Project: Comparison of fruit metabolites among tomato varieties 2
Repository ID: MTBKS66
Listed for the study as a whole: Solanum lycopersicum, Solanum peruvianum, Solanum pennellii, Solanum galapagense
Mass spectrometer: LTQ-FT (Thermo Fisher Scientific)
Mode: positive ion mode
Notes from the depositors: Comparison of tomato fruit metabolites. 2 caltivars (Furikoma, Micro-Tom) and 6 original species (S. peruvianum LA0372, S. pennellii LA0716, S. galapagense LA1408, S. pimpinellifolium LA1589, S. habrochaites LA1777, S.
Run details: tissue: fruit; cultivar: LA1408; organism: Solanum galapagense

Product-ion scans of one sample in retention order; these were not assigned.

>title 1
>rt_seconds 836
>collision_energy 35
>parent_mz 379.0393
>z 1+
Peak m/z | Relative
:--- | :---
310.0106 | 30
310.9946 | 100

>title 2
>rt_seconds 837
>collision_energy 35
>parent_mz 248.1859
Peak m/z | Relative
:--- | :---
212.1676 | 8
230.1725 | 100

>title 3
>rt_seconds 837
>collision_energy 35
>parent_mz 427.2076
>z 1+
Peak m/z | Relative
:--- | :---
145.1443 | 6
177.0906 | 58
248.2613 | 29
265.1646 | 100
321.0793 | 3
339.0534 | 2
410.0686 | 12

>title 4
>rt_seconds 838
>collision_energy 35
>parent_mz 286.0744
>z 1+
Peak m/z | Relative
:--- | :---
104.9947 | 1
122.0222 | 100
123.1617 | 1
154.1454 | 2
165.0206 | 17
268.1694 | 1

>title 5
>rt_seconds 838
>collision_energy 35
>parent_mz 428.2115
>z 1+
Peak m/z | Relative
:--- | :---
145.0881 | 6
146.1175 | 5
177.1312 | 47
178.1885 | 42
248.1423 | 15
249.2536 | 28
265.2473 | 49
266.1920 | 100
322.2376 | 3
411.1044 | 22

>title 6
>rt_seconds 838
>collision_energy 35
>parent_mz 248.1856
Peak m/z | Relative
:--- | :---
212.2206 | 9
230.1713 | 100

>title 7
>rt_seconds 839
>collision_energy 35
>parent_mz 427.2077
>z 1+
Peak m/z | Relative
:--- | :---
145.1701 | 7
177.0679 | 56
248.1874 | 29
265.1413 | 100
321.1301 | 3
339.1373 | 2
410.1420 | 13

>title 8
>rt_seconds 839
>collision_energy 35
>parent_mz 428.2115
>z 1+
Peak m/z | Relative
:--- | :---
145.1119 | 7
146.1072 | 5
177.0981 | 42
178.1260 | 39
248.1723 | 17
249.2087 | 27
265.1606 | 44
266.1466 | 100
322.0901 | 3
411.2329 | 19

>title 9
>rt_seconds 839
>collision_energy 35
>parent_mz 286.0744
Peak m/z | Relative
:--- | :---
105.0700 | 1
122.1036 | 100
154.1299 | 8
165.1021 | 18
173.1588 | 1
211.2010 | 1
268.1164 | 1
277.0706 | 1

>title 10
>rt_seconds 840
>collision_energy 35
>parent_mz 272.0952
Peak m/z | Relative
:--- | :---
122.1264 | 3
133.1248 | 3
151.0996 | 100
197.2189 | 1
226.1368 | 1
236.2599 | 2
254.1922 | 13

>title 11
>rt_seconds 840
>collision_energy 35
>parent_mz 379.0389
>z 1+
Peak m/z | Relative
:--- | :---
309.9661 | 32
310.9544 | 100

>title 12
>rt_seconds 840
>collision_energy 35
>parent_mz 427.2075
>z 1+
Peak m/z | Relative
:--- | :---
145.1162 | 9
177.1568 | 57
248.1549 | 32
265.1674 | 100
321.1848 | 3
339.0869 | 3
343.1854 | 1
410.1093 | 13

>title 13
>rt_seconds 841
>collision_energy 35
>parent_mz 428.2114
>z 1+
Peak m/z | Relative
:--- | :---
145.1211 | 7
146.1288 | 4
177.1145 | 47
178.1178 | 39
248.1809 | 17
249.2350 | 33
265.1829 | 46
266.1708 | 100
340.1232 | 4
411.0593 | 18

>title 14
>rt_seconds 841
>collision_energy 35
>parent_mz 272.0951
Peak m/z | Relative
:--- | :---
140.1189 | 1
151.0925 | 100
197.1877 | 3
254.1446 | 11

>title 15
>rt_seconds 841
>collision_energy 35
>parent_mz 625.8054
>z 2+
Peak m/z | Relative
:--- | :---
357.2707 | 6
413.1837 | 9
427.7521 | 65
493.6730 | 100
498.3218 | 10
559.5605 | 30
607.2834 | 16
608.2839 | 4
854.4111 | 11
986.4172 | 11

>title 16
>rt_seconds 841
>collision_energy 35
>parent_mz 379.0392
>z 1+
Peak m/z | Relative
:--- | :---
309.9758 | 32
310.9398 | 100

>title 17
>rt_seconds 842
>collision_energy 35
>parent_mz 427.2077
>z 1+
Peak m/z | Relative
:--- | :---
145.1402 | 8
177.0783 | 58
248.1447 | 30
265.1973 | 100
321.1325 | 3
339.1071 | 3
409.3070 | 2
410.2380 | 14

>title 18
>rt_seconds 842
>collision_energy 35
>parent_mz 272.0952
Peak m/z | Relative
:--- | :---
107.1221 | 4
121.0710 | 1
122.1450 | 3
133.1630 | 2
140.1418 | 4
151.1060 | 100
197.1311 | 3
254.0898 | 9
254.9468 | 3
263.1495 | 2

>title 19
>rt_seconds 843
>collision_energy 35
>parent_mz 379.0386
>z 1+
Peak m/z | Relative
:--- | :---
309.9514 | 32
310.9484 | 100

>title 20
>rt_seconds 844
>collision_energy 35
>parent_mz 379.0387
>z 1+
Peak m/z | Relative
:--- | :---
310.0618 | 42
310.9710 | 100
361.1653 | 1

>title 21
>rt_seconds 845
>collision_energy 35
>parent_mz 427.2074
Peak m/z | Relative
:--- | :---
145.1456 | 7
160.1711 | 2
177.1687 | 55
206.1325 | 1
248.2405 | 29
265.1873 | 100
321.1021 | 3
339.0775 | 3
409.3614 | 4
410.2015 | 12

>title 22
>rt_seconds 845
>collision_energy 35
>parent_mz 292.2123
Peak m/z | Relative
:--- | :---
238.3112 | 7
256.2027 | 21
274.2297 | 100

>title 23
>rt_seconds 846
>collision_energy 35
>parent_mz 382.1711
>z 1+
Peak m/z | Relative
:--- | :---
184.1409 | 1
202.1392 | 4
220.1192 | 100
313.9228 | 42

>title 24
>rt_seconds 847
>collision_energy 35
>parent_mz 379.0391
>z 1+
Peak m/z | Relative
:--- | :---
309.9708 | 32
310.9556 | 100

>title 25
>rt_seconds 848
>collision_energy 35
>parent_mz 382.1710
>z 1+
Peak m/z | Relative
:--- | :---
184.1668 | 1
202.1419 | 3
220.1677 | 100
313.8903 | 12

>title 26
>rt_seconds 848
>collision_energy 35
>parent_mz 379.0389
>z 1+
Peak m/z | Relative
:--- | :---
309.9846 | 30
310.9748 | 100

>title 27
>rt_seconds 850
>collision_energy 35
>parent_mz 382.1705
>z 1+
Peak m/z | Relative
:--- | :---
184.0480 | 1
202.1447 | 4
220.1187 | 100
313.9554 | 10

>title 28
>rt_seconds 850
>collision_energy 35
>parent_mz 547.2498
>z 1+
Peak m/z | Relative
:--- | :---
184.2083 | 1
202.2243 | 3
220.1580 | 59
381.9805 | 100
503.1757 | 6
529.0661 | 2

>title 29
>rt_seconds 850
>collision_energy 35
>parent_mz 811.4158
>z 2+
Peak m/z | Relative
:--- | :---
666.4849 | 14
680.3939 | 61
723.0085 | 14
736.3775 | 16
737.0124 | 100
788.4557 | 20
793.7173 | 10
1066.4706 | 9
1164.5199 | 9
1165.5352 | 19

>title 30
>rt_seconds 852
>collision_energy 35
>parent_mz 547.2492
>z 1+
Peak m/z | Relative
:--- | :---
166.0973 | 1
202.2119 | 3
220.1635 | 58
381.9255 | 100
501.1339 | 1
503.2466 | 3
535.6168 | 1

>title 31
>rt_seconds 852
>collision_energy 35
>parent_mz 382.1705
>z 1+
Peak m/z | Relative
:--- | :---
184.1692 | 1
202.2296 | 3
220.1279 | 100
313.9263 | 13

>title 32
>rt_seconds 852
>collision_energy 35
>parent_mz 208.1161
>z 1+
Peak m/z | Relative
:--- | :---
138.1249 | 72
149.1693 | 41
150.0022 | 23
151.0618 | 81
152.1623 | 60
162.0313 | 14
167.0381 | 74
172.1333 | 11
184.8515 | 24
191.1877 | 100

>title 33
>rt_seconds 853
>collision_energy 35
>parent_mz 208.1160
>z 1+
Peak m/z | Relative
:--- | :---
133.1109 | 17
138.1508 | 46
146.0549 | 10
149.0641 | 17
152.1729 | 100
167.0835 | 36
180.2274 | 15
190.1021 | 38
191.1327 | 76
199.0497 | 15

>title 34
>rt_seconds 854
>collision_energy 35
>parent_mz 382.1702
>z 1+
Peak m/z | Relative
:--- | :---
184.2228 | 1
202.2134 | 4
220.1219 | 100
313.0623 | 3
313.9987 | 42
364.2860 | 1

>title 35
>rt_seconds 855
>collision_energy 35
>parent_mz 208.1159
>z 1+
Peak m/z | Relative
:--- | :---
134.1564 | 36
138.1544 | 55
146.1581 | 34
149.0628 | 44
152.1232 | 80
162.0942 | 23
167.0547 | 37
180.0940 | 36
190.1662 | 70
191.1351 | 100

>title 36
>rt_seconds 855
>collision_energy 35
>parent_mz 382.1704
Peak m/z | Relative
:--- | :---
166.1403 | 2
202.2253 | 2
220.1204 | 47
312.3758 | 2
313.9252 | 100
363.8428 | 2

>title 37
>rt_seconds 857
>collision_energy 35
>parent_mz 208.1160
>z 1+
Peak m/z | Relative
:--- | :---
132.8259 | 43
138.0917 | 100
146.1389 | 46
149.1039 | 46
152.1810 | 52
162.1043 | 40
167.0534 | 79
180.1377 | 38
184.8485 | 48
190.1702 | 78

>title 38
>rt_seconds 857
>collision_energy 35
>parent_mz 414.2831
Peak m/z | Relative
:--- | :---
120.1422 | 4
166.0984 | 26
172.9928 | 6
249.1485 | 100
307.1727 | 3
309.0134 | 3
326.9678 | 10
346.0391 | 27
396.1927 | 6
405.3150 | 3

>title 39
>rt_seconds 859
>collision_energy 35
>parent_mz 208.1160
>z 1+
Peak m/z | Relative
:--- | :---
138.1369 | 73
151.0691 | 45
152.0238 | 72
162.1398 | 39
167.0115 | 100
180.1476 | 34
185.0205 | 34
190.1183 | 83
190.9962 | 26
198.8700 | 27

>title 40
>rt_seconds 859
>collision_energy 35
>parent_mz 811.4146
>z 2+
Peak m/z | Relative
:--- | :---
666.2779 | 14
680.2631 | 56
680.9947 | 15
722.8301 | 9
736.7910 | 100
737.4651 | 40
788.5380 | 24
1164.5137 | 10
1165.5173 | 20
1222.5833 | 12

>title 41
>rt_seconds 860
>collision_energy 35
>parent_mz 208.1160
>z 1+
Peak m/z | Relative
:--- | :---
138.0497 | 29
149.1015 | 17
151.1075 | 15
152.0587 | 42
162.0340 | 25
167.0184 | 100
180.1546 | 16
184.9983 | 33
190.1717 | 64
198.9144 | 42

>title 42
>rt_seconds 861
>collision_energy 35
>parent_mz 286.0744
Peak m/z | Relative
:--- | :---
105.1384 | 1
122.0774 | 100
165.0388 | 16
268.0856 | 2

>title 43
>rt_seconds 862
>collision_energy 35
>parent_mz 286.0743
Peak m/z | Relative
:--- | :---
105.0869 | 1
122.0927 | 100
123.1259 | 1
165.0395 | 17

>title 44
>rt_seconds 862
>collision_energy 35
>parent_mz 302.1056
Peak m/z | Relative
:--- | :---
138.0704 | 1
181.1713 | 100
256.1880 | 1
257.0763 | 2
272.1495 | 2
277.9660 | 3
284.2276 | 6
285.0927 | 1
293.1322 | 2
296.2159 | 2

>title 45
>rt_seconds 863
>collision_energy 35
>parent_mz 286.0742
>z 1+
Peak m/z | Relative
:--- | :---
105.0389 | 1
122.1403 | 100
123.0321 | 1
165.1367 | 17
268.1698 | 1

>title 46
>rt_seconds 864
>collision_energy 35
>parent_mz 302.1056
Peak m/z | Relative
:--- | :---
120.1527 | 1
151.1451 | 1
181.1037 | 100
211.9514 | 1
255.9618 | 2
273.8886 | 1
277.9835 | 2
284.2059 | 14
292.7663 | 7

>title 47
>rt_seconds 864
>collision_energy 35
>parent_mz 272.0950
Peak m/z | Relative
:--- | :---
121.1642 | 2
122.1572 | 3
151.1209 | 100
201.1067 | 6
254.2486 | 4
263.0566 | 1

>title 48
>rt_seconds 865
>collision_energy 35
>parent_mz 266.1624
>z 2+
Peak m/z | Relative
:--- | :---
222.1433 | 16
223.2177 | 2
257.7857 | 100
293.1826 | 1
310.2087 | 13
311.3085 | 1
367.3657 | 1

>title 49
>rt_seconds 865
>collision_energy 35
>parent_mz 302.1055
Peak m/z | Relative
:--- | :---
151.1470 | 2
166.0959 | 2
181.0748 | 100
212.1291 | 3
244.2650 | 2
256.1328 | 3
267.2287 | 1
284.0981 | 10
285.1991 | 6
292.8975 | 2

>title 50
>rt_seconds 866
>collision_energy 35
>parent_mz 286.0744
Peak m/z | Relative
:--- | :---
105.0376 | 2
122.0213 | 100
147.1504 | 1
165.1067 | 19
197.1376 | 2
223.9891 | 2
243.2455 | 2
267.1637 | 6
268.1502 | 3
277.1980 | 5

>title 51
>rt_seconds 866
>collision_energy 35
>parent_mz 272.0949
Peak m/z | Relative
:--- | :---
107.1468 | 5
121.1224 | 1
122.1339 | 3
151.0569 | 100
201.1226 | 3
236.1018 | 1
253.3198 | 1
262.7341 | 1

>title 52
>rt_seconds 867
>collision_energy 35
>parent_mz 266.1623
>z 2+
Peak m/z | Relative
:--- | :---
123.1185 | 1
222.1368 | 14
223.1513 | 2
257.8086 | 100
293.3408 | 1
310.1851 | 13
311.2551 | 2
367.3056 | 1

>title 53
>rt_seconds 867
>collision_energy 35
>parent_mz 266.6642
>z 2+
Peak m/z | Relative
:--- | :---
184.2298 | 1
222.2160 | 14
223.2387 | 2
257.8090 | 100
258.6910 | 2
293.2328 | 2
310.1940 | 10
311.2492 | 2
367.3453 | 1

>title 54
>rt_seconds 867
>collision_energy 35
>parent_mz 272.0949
Peak m/z | Relative
:--- | :---
107.1036 | 3
121.1352 | 3
122.0444 | 4
133.1261 | 3
151.0822 | 100
254.1844 | 3

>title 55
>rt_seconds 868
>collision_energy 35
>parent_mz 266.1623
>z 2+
Peak m/z | Relative
:--- | :---
184.4028 | 1
222.1450 | 14
223.1627 | 2
257.7790 | 100
293.3273 | 1
310.2587 | 13
311.2197 | 2
367.3268 | 2

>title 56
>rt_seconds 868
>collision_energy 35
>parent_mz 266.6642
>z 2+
Peak m/z | Relative
:--- | :---
184.1897 | 1
222.0982 | 14
223.1268 | 2
257.7927 | 100
258.7757 | 4
310.2068 | 13
311.2499 | 2
367.3062 | 2

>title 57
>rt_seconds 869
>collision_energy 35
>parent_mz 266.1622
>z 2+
Peak m/z | Relative
:--- | :---
123.1293 | 1
184.2972 | 1
222.1967 | 16
223.1814 | 1
257.7730 | 100
293.2533 | 2
310.2143 | 13
367.3416 | 2

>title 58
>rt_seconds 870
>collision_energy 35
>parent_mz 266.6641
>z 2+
Peak m/z | Relative
:--- | :---
184.2814 | 1
222.2123 | 13
223.2805 | 2
257.7867 | 100
258.7713 | 2
293.1711 | 1
310.2363 | 11
311.2178 | 3
367.2494 | 1

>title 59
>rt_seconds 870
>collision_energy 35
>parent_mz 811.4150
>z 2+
Peak m/z | Relative
:--- | :---
666.2684 | 15
680.2343 | 58
680.9323 | 12
722.9379 | 19
736.7789 | 100
737.4996 | 30
788.5298 | 23
1066.5138 | 8
1165.5125 | 18
1222.5918 | 7

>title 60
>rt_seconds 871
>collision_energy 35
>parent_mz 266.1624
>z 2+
Peak m/z | Relative
:--- | :---
184.3906 | 2
222.2314 | 16
223.2610 | 2
257.7952 | 100
293.3241 | 2
310.1721 | 14
311.2529 | 2
367.2443 | 2
